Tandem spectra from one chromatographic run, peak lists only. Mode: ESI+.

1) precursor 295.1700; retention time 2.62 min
m/z (Th) | height
69.077 | 22
72.087 | 14
84.088 | 44
86.103 | 100
91.064 | 11
103.062 | 11
107.055 | 26
110.077 | 44
119.054 | 19
120.086 | 60
122.069 | 11
129.109 | 22
130.092 | 26
131.092 | 12
133.082 | 11
136.071 | 56
137.065 | 58
147.116 | 44
156.080 | 13
165.059 | 17
166.091 | 12
167.097 | 18
175.126 | 15
177.061 | 16
182.086 | 16
206.123 | 17
233.172 | 16
236.135 | 22
293.189 | 18

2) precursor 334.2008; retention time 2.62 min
m/z (Th) | height
70.073 | 12
74.069 | 13
84.050 | 14
84.090 | 11
86.103 | 44
102.060 | 24
107.054 | 7
110.077 | 13
112.082 | 20
116.078 | 16
120.087 | 15
129.072 | 8
130.054 | 9
130.091 | 100
132.089 | 7
132.107 | 36
136.081 | 43
140.074 | 7
143.085 | 8
157.081 | 7
157.102 | 19
159.080 | 9
169.143 | 7
173.097 | 13
175.113 | 46
187.153 | 10
197.135 | 8
203.073 | 7
203.107 | 12
233.155 | 20
244.173 | 8
272.165 | 7
274.191 | 7
291.016 | 18
294.920 | 14
308.909 | 9

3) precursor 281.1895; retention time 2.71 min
m/z (Th) | height
84.087 | 7
84.967 | 2
86.103 | 31
96.086 | 2
107.056 | 2
109.083 | 3
110.077 | 5
120.088 | 2
121.082 | 2
122.042 | 4
129.107 | 6
130.072 | 3
130.091 | 3
136.080 | 6
137.065 | 100
138.069 | 7
147.122 | 2
149.113 | 2
151.085 | 2
152.081 | 2
160.080 | 2
164.099 | 2
164.136 | 3
175.128 | 10
177.143 | 3
179.076 | 6
181.056 | 6
193.139 | 12
225.078 | 5
238.162 | 3
264.164 | 6
281.191 | 9

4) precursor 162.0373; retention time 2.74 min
m/z (Th) | height
79.062 | 5
89.045 | 41
90.049 | 3
91.058 | 2
92.055 | 4
104.055 | 2
105.049 | 4
106.071 | 5
107.055 | 17
116.055 | 100
117.060 | 12
119.024 | 2
128.030 | 4
133.057 | 8
134.065 | 41
135.070 | 2
143.042 | 3
144.051 | 68
145.057 | 14
146.066 | 4
148.012 | 3
148.044 | 3

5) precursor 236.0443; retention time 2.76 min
m/z (Th) | height
92.056 | 2
116.055 | 10
133.059 | 10
134.065 | 15
136.081 | 3
144.050 | 21
146.066 | 4
148.045 | 4
161.052 | 20
162.061 | 100
163.064 | 9
176.078 | 7
178.055 | 9
190.024 | 3
190.054 | 3
192.037 | 10
200.009 | 2
202.023 | 5
205.994 | 2
208.032 | 4
208.062 | 2
210.048 | 13
217.998 | 4
220.034 | 8
226.022 | 3
228.058 | 7
233.989 | 6

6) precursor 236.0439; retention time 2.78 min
m/z (Th) | height
84.087 | 3
89.045 | 3
116.056 | 10
117.057 | 2
133.059 | 3
134.065 | 12
136.081 | 2
144.050 | 25
145.053 | 2
146.066 | 5
148.044 | 5
161.052 | 4
162.060 | 100
163.063 | 7
174.028 | 4
178.056 | 4
190.054 | 2
192.037 | 10
202.023 | 9
205.997 | 2
206.015 | 2
208.012 | 4
208.034 | 3
210.048 | 12
218.011 | 3
220.033 | 11
226.021 | 2
226.044 | 2
228.059 | 8
233.988 | 5

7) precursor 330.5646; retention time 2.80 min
m/z (Th) | height
134.066 | 3
144.050 | 5
162.060 | 100
163.064 | 9
174.028 | 2
190.055 | 5
192.038 | 5
202.023 | 8
208.065 | 4
210.048 | 8
218.017 | 2
220.033 | 10
228.060 | 5
236.029 | 4
238.043 | 13
246.012 | 8
254.037 | 5
256.053 | 12
264.022 | 18
282.033 | 38
283.036 | 3
300.043 | 6

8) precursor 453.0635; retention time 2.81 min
m/z (Th) | height
110.077 | 5
162.061 | 14
190.055 | 3
202.022 | 8
208.068 | 3
210.047 | 4
220.032 | 8
228.062 | 3
230.046 | 3
236.031 | 2
238.042 | 12
246.014 | 19
254.038 | 4
256.054 | 16
257.055 | 2
264.023 | 46
265.027 | 5
273.027 | 4
282.033 | 100
283.035 | 10
284.033 | 2
300.042 | 12
453.061 | 12

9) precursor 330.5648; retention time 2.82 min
m/z (Th) | height
134.066 | 3
144.050 | 5
148.045 | 2
162.060 | 100
163.064 | 10
174.029 | 2
190.055 | 5
192.038 | 5
202.023 | 7
208.065 | 4
210.048 | 7
218.018 | 2
220.033 | 11
228.058 | 5
236.029 | 3
238.043 | 13
246.012 | 7
254.038 | 7
256.053 | 11
264.022 | 17
282.033 | 34
283.036 | 3
300.043 | 5

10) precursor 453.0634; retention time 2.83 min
m/z (Th) | height
86.103 | 4
110.078 | 5
136.081 | 2
162.060 | 19
190.055 | 4
192.038 | 2
202.022 | 6
208.065 | 4
210.048 | 4
220.031 | 8
228.059 | 3
230.046 | 4
238.044 | 12
245.190 | 5
246.013 | 16
247.012 | 2
254.041 | 3
256.053 | 12
264.022 | 41
265.026 | 5
273.028 | 9
282.033 | 100
283.037 | 9
284.036 | 4
300.044 | 12
453.065 | 13

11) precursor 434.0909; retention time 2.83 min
m/z (Th) | height
162.060 | 61
163.063 | 7
190.055 | 11
208.065 | 13
220.032 | 2
230.047 | 100
231.051 | 5
238.043 | 3
246.011 | 7
256.053 | 4
264.023 | 16
282.032 | 33
283.036 | 4
300.043 | 4

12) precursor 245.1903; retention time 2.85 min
m/z (Th) | height
84.088 | 3
86.103 | 17
104.054 | 2
116.055 | 6
134.066 | 9
136.083 | 3
144.049 | 15
148.045 | 3
155.124 | 3
162.061 | 100
163.063 | 4
172.010 | 2
174.029 | 5
184.012 | 3
188.040 | 4
190.023 | 4
190.055 | 2
192.037 | 9
200.009 | 3
202.023 | 11
208.033 | 5
209.100 | 2
210.048 | 18
218.015 | 5
220.032 | 18
226.043 | 3
228.059 | 11
236.029 | 10
238.043 | 20

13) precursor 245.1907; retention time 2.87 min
m/z (Th) | height
84.087 | 10
86.103 | 33
87.107 | 2
102.097 | 6
112.119 | 2
116.054 | 8
123.122 | 3
130.068 | 4
134.066 | 12
136.081 | 3
144.049 | 15
155.124 | 6
160.045 | 3
162.061 | 100
163.063 | 8
174.028 | 6
184.011 | 3
188.039 | 5
190.021 | 3
191.091 | 3
192.039 | 9
194.078 | 2
200.008 | 3
202.022 | 10
202.085 | 3
206.017 | 2
208.033 | 6
209.041 | 3
209.101 | 5
210.048 | 27
218.019 | 6
220.033 | 25
226.043 | 4
228.058 | 16
236.027 | 9
238.043 | 21

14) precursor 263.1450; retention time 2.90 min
m/z (Th) | height
70.072 | 6
72.088 | 6
86.104 | 4
89.044 | 2
93.076 | 2
103.060 | 11
104.060 | 4
110.079 | 3
116.076 | 23
117.039 | 14
120.087 | 100
121.090 | 6
130.071 | 2
134.043 | 4
144.088 | 2
145.034 | 52
146.037 | 3
149.065 | 11
170.064 | 4
177.060 | 58
178.063 | 3
188.076 | 2
202.022 | 4
210.050 | 2
220.032 | 3
221.060 | 2
228.061 | 3
238.041 | 4
254.041 | 2
256.054 | 3
261.137 | 2

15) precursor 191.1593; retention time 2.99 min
m/z (Th) | height
108.084 | 1
109.083 | 1
121.080 | 1
135.096 | 1
137.111 | 1
146.066 | 1
148.106 | 1
149.113 | 14
150.120 | 5
161.112 | 1
162.062 | 1
163.127 | 2
176.135 | 1
189.144 | 1
191.159 | 100

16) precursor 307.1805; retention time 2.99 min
m/z (Th) | height
70.073 | 100
84.087 | 10
86.102 | 11
110.078 | 12
112.093 | 86
120.086 | 5
124.044 | 5
128.077 | 8
129.106 | 5
130.070 | 13
130.094 | 6
137.066 | 33
146.031 | 9
146.066 | 9
156.084 | 5
158.100 | 6
162.060 | 9
169.089 | 5
170.100 | 48
171.106 | 5
175.042 | 5
175.125 | 15
188.075 | 14
203.037 | 22
205.173 | 5
221.049 | 23
221.111 | 5
221.170 | 6
243.112 | 6
263.914 | 5
264.211 | 12
266.189 | 7
272.177 | 5
282.033 | 7
305.162 | 6
307.177 | 23

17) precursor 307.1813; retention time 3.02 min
m/z (Th) | height
70.072 | 100
82.073 | 8
84.090 | 10
86.102 | 10
110.079 | 19
112.093 | 71
116.079 | 8
120.086 | 7
128.079 | 11
130.071 | 11
130.092 | 10
136.081 | 10
137.065 | 30
143.094 | 6
146.066 | 7
150.062 | 12
156.085 | 10
158.098 | 6
159.098 | 7
162.060 | 11
168.085 | 7
170.102 | 51
175.125 | 11
179.073 | 6
183.118 | 10
188.075 | 16
201.128 | 6
203.040 | 11
211.123 | 6
221.048 | 8
243.118 | 9
263.909 | 7
265.161 | 9
272.178 | 9
305.160 | 19
307.177 | 18

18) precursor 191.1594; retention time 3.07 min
m/z (Th) | height
103.061 | 1
104.055 | 1
105.053 | 1
108.089 | 1
109.082 | 1
117.065 | 1
118.071 | 2
119.079 | 1
121.081 | 1
121.974 | 1
128.055 | 12
129.057 | 2
130.070 | 1
132.050 | 2
135.096 | 1
137.113 | 1
146.066 | 25
147.068 | 3
147.097 | 1
148.106 | 1
149.113 | 14
150.120 | 6
163.129 | 2
189.115 | 1
189.146 | 1
191.160 | 100

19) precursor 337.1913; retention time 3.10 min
m/z (Th) | height
70.073 | 72
84.087 | 20
86.104 | 17
107.059 | 10
110.076 | 17
112.093 | 87
120.087 | 30
129.107 | 12
130.092 | 8
136.086 | 9
137.064 | 15
137.114 | 11
146.066 | 15
146.103 | 10
147.117 | 12
162.105 | 9
167.074 | 42
173.102 | 14
188.088 | 29
192.104 | 8
193.140 | 8
201.130 | 9
207.074 | 9
234.128 | 8
262.196 | 11
266.037 | 13
274.196 | 31
275.196 | 21
289.205 | 100
290.211 | 13
291.225 | 8
296.166 | 31
322.143 | 75
323.139 | 9
335.212 | 42
337.189 | 33

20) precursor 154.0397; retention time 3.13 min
m/z (Th) | height
56.976 | 4
77.045 | 4
101.046 | 3
102.052 | 8
104.056 | 8
113.971 | 4
128.055 | 64
129.062 | 100
130.070 | 26
131.075 | 3
132.050 | 41
133.056 | 6
134.027 | 5
144.049 | 4
145.057 | 10
146.065 | 39
147.068 | 4

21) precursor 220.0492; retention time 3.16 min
m/z (Th) | height
84.087 | 2
107.054 | 4
117.064 | 3
118.071 | 8
120.085 | 2
128.055 | 32
129.059 | 4
130.069 | 3
132.049 | 15
133.053 | 2
146.066 | 100
147.069 | 11
156.062 | 6
160.027 | 3
174.028 | 3
176.042 | 2
176.985 | 2
184.012 | 14
185.016 | 2
186.026 | 5
192.035 | 4
202.021 | 28
204.037 | 8

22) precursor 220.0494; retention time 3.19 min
m/z (Th) | height
84.088 | 16
110.077 | 8
117.064 | 9
118.068 | 8
120.088 | 6
122.076 | 7
128.056 | 36
129.053 | 6
130.071 | 9
132.052 | 9
132.082 | 6
144.049 | 6
146.065 | 100
147.070 | 6
156.061 | 8
159.095 | 5
160.083 | 10
162.060 | 7
169.031 | 5
170.063 | 5
174.025 | 9
183.029 | 6
184.011 | 15
186.028 | 12
202.022 | 35
204.036 | 10

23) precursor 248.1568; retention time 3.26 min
m/z (Th) | height
84.088 | 14
91.061 | 9
101.078 | 2
103.060 | 6
104.068 | 5
105.050 | 3
107.055 | 16
110.102 | 3
112.118 | 22
113.077 | 12
119.055 | 8
120.063 | 12
123.050 | 3
129.144 | 5
131.055 | 11
141.077 | 2
147.050 | 3
153.108 | 3
154.083 | 3
155.123 | 62
156.127 | 5
163.044 | 3
178.082 | 3
179.091 | 7
181.071 | 4
182.077 | 8
197.101 | 6
197.133 | 2
207.085 | 5
208.090 | 2
210.072 | 16
211.079 | 5
212.179 | 3
225.096 | 100
226.099 | 15
229.208 | 6

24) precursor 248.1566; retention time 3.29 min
m/z (Th) | height
84.087 | 15
91.061 | 11
101.078 | 2
103.060 | 6
104.068 | 5
105.050 | 3
107.055 | 10
110.103 | 3
112.118 | 24
113.077 | 13
119.055 | 9
120.062 | 10
129.144 | 6
131.055 | 11
132.060 | 2
135.050 | 3
141.075 | 2
154.083 | 3
155.124 | 60
156.127 | 4
163.044 | 4
178.083 | 4
179.090 | 8
181.070 | 4
182.078 | 8
197.065 | 2
197.101 | 5
197.133 | 3
207.085 | 6
210.072 | 17
211.077 | 6
212.179 | 3
225.096 | 100
226.099 | 15
229.207 | 4
239.110 | 2

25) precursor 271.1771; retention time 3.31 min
m/z (Th) | height
84.088 | 18
91.061 | 4
105.075 | 5
107.055 | 100
108.059 | 8
112.118 | 44
113.077 | 12
113.120 | 4
119.054 | 4
120.060 | 4
121.070 | 9
129.144 | 10
132.059 | 5
133.070 | 5
134.077 | 6
135.050 | 18
135.086 | 4
147.051 | 4
148.057 | 8
149.063 | 4
150.073 | 60
151.079 | 12
155.123 | 64
156.126 | 5
163.081 | 26
165.096 | 21
166.100 | 4
191.075 | 51
192.079 | 5
197.134 | 3
206.122 | 11
211.040 | 3
212.179 | 5
223.033 | 4
229.207 | 7
241.043 | 3

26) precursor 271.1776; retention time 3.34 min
m/z (Th) | height
84.087 | 18
91.061 | 5
103.061 | 4
105.076 | 4
107.055 | 100
108.058 | 6
112.118 | 39
113.077 | 13
113.121 | 2
119.056 | 4
121.070 | 14
122.075 | 3
129.144 | 7
132.063 | 4
133.069 | 3
134.079 | 5
135.050 | 22
147.048 | 4
148.057 | 7
149.066 | 5
150.073 | 44
151.078 | 9
155.123 | 49
156.126 | 5
163.081 | 21
164.085 | 3
165.096 | 23
187.039 | 3
191.075 | 39
192.078 | 4
205.022 | 4
206.124 | 10
211.040 | 5
223.034 | 8
229.206 | 4
241.043 | 8

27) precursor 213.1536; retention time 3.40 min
m/z (Th) | height
67.062 | 2
79.061 | 13
81.077 | 5
83.055 | 4
84.967 | 5
91.061 | 6
93.076 | 31
94.082 | 2
95.055 | 3
95.090 | 4
97.071 | 8
105.051 | 4
105.076 | 4
107.057 | 3
107.092 | 19
110.078 | 3
123.085 | 2
125.065 | 3
133.107 | 14
135.123 | 100
136.126 | 6
139.081 | 2
149.139 | 6
151.117 | 3
153.130 | 3
159.124 | 2
195.098 | 2

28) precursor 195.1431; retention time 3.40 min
m/z (Th) | height
79.061 | 17
84.087 | 5
91.061 | 15
93.075 | 24
103.061 | 5
105.052 | 15
105.074 | 8
107.055 | 13
107.091 | 17
118.046 | 5
133.107 | 10
135.051 | 27
135.123 | 100
147.065 | 5
174.988 | 11

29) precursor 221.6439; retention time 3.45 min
m/z (Th) | height
105.051 | 5
107.055 | 82
108.060 | 5
116.056 | 9
121.071 | 2
134.066 | 14
144.050 | 20
148.045 | 6
149.063 | 2
162.060 | 100
163.063 | 7
206.122 | 19

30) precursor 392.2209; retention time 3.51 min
m/z (Th) | height
72.087 | 5
84.088 | 9
86.068 | 5
86.103 | 34
88.082 | 16
98.103 | 100
99.107 | 5
110.077 | 9
113.078 | 5
120.088 | 33
123.124 | 8
126.029 | 6
130.090 | 5
136.082 | 12
143.124 | 6
147.117 | 5
155.124 | 18
166.092 | 8
169.131 | 6
171.155 | 42
177.060 | 5
181.136 | 5
183.118 | 6
199.149 | 88
200.150 | 7
201.133 | 6
235.004 | 22
236.007 | 8
237.000 | 42
238.004 | 5
244.166 | 6
247.117 | 6
259.087 | 6
319.176 | 63
320.182 | 15
390.009 | 15

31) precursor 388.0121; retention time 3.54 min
m/z (Th) | height
86.102 | 3
126.027 | 7
177.016 | 6
177.061 | 5
212.009 | 2
235.004 | 100
236.009 | 17
237.002 | 8
319.177 | 5
388.013 | 24

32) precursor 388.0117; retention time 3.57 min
m/z (Th) | height
70.072 | 3
72.089 | 2
84.087 | 5
86.104 | 13
91.064 | 3
110.076 | 7
112.115 | 2
116.072 | 3
120.087 | 15
126.026 | 9
129.109 | 5
136.084 | 3
137.065 | 3
143.122 | 3
148.007 | 3
149.067 | 3
156.072 | 4
157.139 | 5
177.016 | 9
177.059 | 3
195.075 | 2
199.152 | 3
206.121 | 4
209.134 | 2
212.010 | 5
224.142 | 3
235.003 | 100
236.010 | 16
237.002 | 6
241.095 | 3
283.130 | 3
319.176 | 5
370.158 | 3
385.222 | 5
386.213 | 4
388.013 | 22

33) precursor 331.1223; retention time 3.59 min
m/z (Th) | height
84.085 | 8
86.102 | 6
91.062 | 7
110.077 | 8
120.088 | 9
121.070 | 7
123.050 | 30
124.081 | 7
128.076 | 6
130.070 | 8
133.027 | 5
137.064 | 11
138.063 | 5
145.104 | 5
147.117 | 5
149.066 | 100
152.077 | 37
157.106 | 10
159.122 | 5
161.066 | 31
165.058 | 10
170.087 | 18
173.135 | 6
175.080 | 7
176.112 | 7
180.089 | 5
181.109 | 5
197.064 | 8
207.072 | 5
225.097 | 5
229.076 | 6
259.119 | 17
265.119 | 6
267.105 | 6
283.125 | 7
295.099 | 6

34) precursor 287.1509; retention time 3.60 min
m/z (Th) | height
84.088 | 4
91.063 | 4
92.057 | 16
93.057 | 3
107.055 | 5
108.050 | 39
110.079 | 4
121.072 | 3
121.104 | 4
130.072 | 13
137.059 | 4
137.111 | 4
145.034 | 3
146.066 | 4
152.020 | 3
154.020 | 4
156.017 | 16
157.107 | 4
158.066 | 9
159.088 | 4
160.091 | 5
166.000 | 3
170.103 | 3
177.067 | 3
186.048 | 3
202.112 | 4
213.083 | 4
215.129 | 68
216.135 | 7
223.041 | 4
239.166 | 3
243.155 | 7
247.088 | 3
263.074 | 4
285.164 | 11
287.151 | 100

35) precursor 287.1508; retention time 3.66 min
m/z (Th) | height
92.056 | 3
108.051 | 5
156.015 | 3
215.130 | 79
216.133 | 6
217.136 | 2
239.153 | 2
285.167 | 3
287.150 | 100

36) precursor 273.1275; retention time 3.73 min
m/z (Th) | height
84.088 | 28
95.092 | 7
105.075 | 5
107.054 | 7
119.091 | 4
130.070 | 12
132.086 | 6
133.106 | 5
143.010 | 5
144.052 | 5
144.085 | 6
145.107 | 6
147.123 | 8
156.086 | 11
158.095 | 4
162.060 | 100
163.065 | 11
168.086 | 21
169.075 | 7
181.093 | 6
184.012 | 6
192.038 | 5
193.128 | 6
196.083 | 6
196.113 | 8
200.148 | 10
201.059 | 9
202.025 | 6
214.095 | 5
216.948 | 8
220.036 | 7
234.956 | 32
252.965 | 8
256.135 | 8
264.019 | 5
273.128 | 20

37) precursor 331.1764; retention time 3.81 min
m/z (Th) | height
95.093 | 2
110.079 | 4
121.069 | 2
146.067 | 2
241.200 | 2
243.090 | 2
259.156 | 100
260.160 | 11
261.157 | 2
262.045 | 2
269.195 | 4
280.053 | 2
287.198 | 3
331.176 | 83

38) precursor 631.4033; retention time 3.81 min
m/z (Th) | height
86.103 | 25
116.078 | 15
136.082 | 22
159.100 | 16
159.120 | 25
161.099 | 20
171.081 | 16
185.170 | 82
187.114 | 20
189.093 | 14
201.130 | 13
213.164 | 79
229.129 | 16
229.157 | 16
231.174 | 32
242.150 | 16
243.092 | 29
270.151 | 50
279.137 | 24
288.159 | 23
289.157 | 16
296.209 | 15
314.209 | 17
340.201 | 100
341.204 | 16
365.224 | 23
368.197 | 41
383.229 | 41
384.232 | 17
391.208 | 22
401.242 | 19
419.251 | 16
482.303 | 24
483.212 | 15
487.274 | 19
515.263 | 37

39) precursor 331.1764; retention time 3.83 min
m/z (Th) | height
105.076 | 3
109.107 | 5
110.077 | 2
119.091 | 3
120.089 | 3
131.092 | 4
133.107 | 3
137.102 | 4
145.106 | 4
147.123 | 3
155.090 | 3
157.107 | 2
159.122 | 7
161.103 | 3
163.116 | 2
171.123 | 5
175.118 | 2
181.103 | 3
185.137 | 3
191.113 | 3
195.123 | 4
201.120 | 2
211.155 | 4
231.141 | 3
241.200 | 10
243.093 | 2
251.182 | 6
257.195 | 3
259.156 | 100
259.212 | 4
260.157 | 12
269.196 | 13
280.053 | 3
287.204 | 10
315.203 | 4
331.176 | 82

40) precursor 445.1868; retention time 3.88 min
m/z (Th) | height
86.103 | 33
110.078 | 9
116.076 | 9
120.086 | 38
121.091 | 8
130.073 | 14
131.077 | 15
132.089 | 8
136.082 | 43
137.065 | 6
149.065 | 6
159.097 | 23
162.064 | 6
164.076 | 6
170.066 | 7
171.153 | 7
173.135 | 27
180.109 | 6
185.170 | 19
187.146 | 7
197.133 | 6
203.038 | 8
206.123 | 19
207.123 | 9
229.162 | 6
235.133 | 6
243.112 | 6
283.143 | 8
297.185 | 9
299.144 | 6
377.173 | 8
377.218 | 48
379.158 | 6
443.192 | 6
443.231 | 9
445.186 | 100

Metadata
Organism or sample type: Mus musculus
Acquired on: impact
Study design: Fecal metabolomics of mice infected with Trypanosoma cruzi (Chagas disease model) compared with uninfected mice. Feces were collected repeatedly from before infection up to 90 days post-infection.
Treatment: Trypanosoma cruzi infection (CL+Luc)
Latitude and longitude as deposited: 32.84 N, 117.26 W
Material: feces
Health: Chagas disease (infected)
Extract: 50% methanol
Method: LC-MS C18 positive ESI, maXis Impact
Infection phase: post
Time: day 14 post-infection
Keywords: Chagas, fecal, Trypanosoma cruzi
MassIVE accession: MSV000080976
